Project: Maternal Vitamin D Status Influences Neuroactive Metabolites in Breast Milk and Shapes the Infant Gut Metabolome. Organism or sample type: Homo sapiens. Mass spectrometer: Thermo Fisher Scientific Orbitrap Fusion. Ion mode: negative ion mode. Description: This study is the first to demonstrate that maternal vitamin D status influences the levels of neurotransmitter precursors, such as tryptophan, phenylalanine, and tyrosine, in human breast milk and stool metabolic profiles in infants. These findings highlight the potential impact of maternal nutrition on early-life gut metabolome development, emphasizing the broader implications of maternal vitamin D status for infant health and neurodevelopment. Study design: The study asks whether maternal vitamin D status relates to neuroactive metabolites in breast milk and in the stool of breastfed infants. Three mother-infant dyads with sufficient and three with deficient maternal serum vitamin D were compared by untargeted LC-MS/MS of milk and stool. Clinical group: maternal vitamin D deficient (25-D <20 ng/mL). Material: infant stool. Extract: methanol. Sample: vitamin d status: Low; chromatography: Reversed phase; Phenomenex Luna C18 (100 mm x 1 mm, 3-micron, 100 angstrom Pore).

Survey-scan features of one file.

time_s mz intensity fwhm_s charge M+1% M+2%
103 200.9529 4.9e4 14 1 15 -
103 132.9811 5.1e4 18 - - -
103 602.8822 2.2e4 7 1 60 59
104 532.8747 1.0e5 7 1 31 26
104 501.9209 6.2e4 7 - - -
104 502.9175 5.9e4 8 1 43 -
104 630.8771 5.4e4 6 1 61 56
104 519.8445 4.3e4 10 1 38 26
104 262.9359 2.9e4 13 - - -
104 290.9407 2.8e4 12 - - -
104 390.9340 2.5e4 9 1 22 -
104 633.8244 2.4e4 9 1 35 -
104 472.9247 2.3e4 7 - - -
104 156.9630 1.3e5 15 1 11 14
104 500.9197 1.1e5 8 - - -
104 306.9255 5.4e4 13 - - -
104 270.9435 5.0e4 10 - - -
104 131.9844 4.5e4 17 - - -
104 646.8544 3.9e4 6 1 50 48
104 286.9208 3.8e4 10 - - -
104 218.9459 2.7e4 16 - - -
104 614.8995 2.7e4 7 - - -
104 128.9679 2.6e4 13 - - -
104 199.9688 2.5e4 12 - - -
105 114.9886 2.8e4 18 - - -
105 146.9611 1.1e5 16 - - -
105 276.9539 4.0e4 11 - - -
105 548.8507 2.4e4 9 - - -
106 129.0557 7.1e4 4 - - -
106 178.9490 2.7e4 16 - - -
107 175.9594 3.9e4 18 - - -
107 172.9404 2.8e4 15 - - -
108 292.9294 2.5e4 12 - - -
108 201.9846 2.1e4 12 - - -
108 373.0586 4.1e4 8 1 28 29
108 600.8585 3.4e4 5 1 39 35
108 489.1063 3.3e4 7 1 40 27
108 389.0362 3.0e4 8 1 17 14
108 505.0840 2.2e4 7 1 30 -
108 391.1035 2.2e4 10 - - -
109 375.1257 1.1e5 10 1 17 17
109 470.9012 5.6e4 6 1 44 46
109 102.9886 4.4e4 17 - - -
109 502.8558 3.5e4 5 - - -
109 616.8356 2.4e4 5 1 45 34
109 259.0787 1.1e5 10 1 6 18
109 486.8784 8.8e4 6 1 31 31
109 356.9201 7.2e4 7 - - -
109 245.0629 4.4e4 10 1 13 -
109 340.9459 4.3e4 7 1 30 33
109 285.0942 2.2e4 10 - - -
110 570.8394 5.7e4 5 1 35 38
110 358.9176 2.7e4 7 - - -
110 372.8975 1.0e5 7 1 13 23
110 554.8624 5.3e4 5 1 42 49
110 275.0563 5.0e4 10 - - -
110 359.8671 2.6e4 8 - - -
110 222.0371 2.3e4 11 - - -
110 162.9824 2.1e4 4 - - -
111 459.0874 4.9e4 11 - - -
111 388.8751 2.4e4 7 - - -
111 359.0172 2.4e4 8 - - -
111 227.9668 2.3e4 10 - - -
112 424.9077 6.5e4 7 1 25 33
112 508.8695 3.7e4 7 1 30 37
112 638.8245 2.1e4 6 1 55 69
112 456.8592 1.1e5 7 1 16 30
113 524.8439 6.8e4 7 1 30 55
113 343.0396 5.1e4 11 1 16 26
113 540.8210 4.5e4 7 1 19 37
113 427.0013 3.5e4 10 - - -
113 624.7818 2.7e4 6 1 24 55
113 592.8306 2.5e4 7 1 38 43
113 240.9243 2.4e4 10 - - -
113 238.9086 2.1e4 11 - - -
114 258.9175 1.2e5 12 1 5 -
114 310.9272 1.1e5 10 1 13 21
114 608.8052 4.2e4 6 1 32 56
114 543.0492 2.5e4 10 1 26 27
114 342.8783 1.0e5 11 1 5 -
114 244.9377 9.0e4 11 - - -
114 378.9145 2.9e4 9 1 18 18
115 328.8988 9.5e4 10 - - -
115 510.8016 4.1e4 10 - - -
115 510.9632 2.2e4 10 1 23 47
115 324.8854 2.2e4 9 - - -
116 494.8247 9.8e4 9 1 15 37
116 426.8399 9.1e4 10 - - -
116 478.8503 5.6e4 9 1 19 34
116 562.8114 4.8e4 8 1 17 37
116 243.9407 4.8e4 11 - - -
116 646.7729 3.0e4 9 1 22 49
116 580.7836 2.8e4 9 - - -
116 215.0440 2.4e4 13 - - -
116 594.7625 2.2e4 9 - - -
116 578.7858 5.9e4 9 - - -
117 327.9022 3.7e4 11 - - -
118 375.1382 5.6e4 15 - - -
118 459.0999 3.9e4 13 - - -
118 476.0773 2.2e4 11 - - -
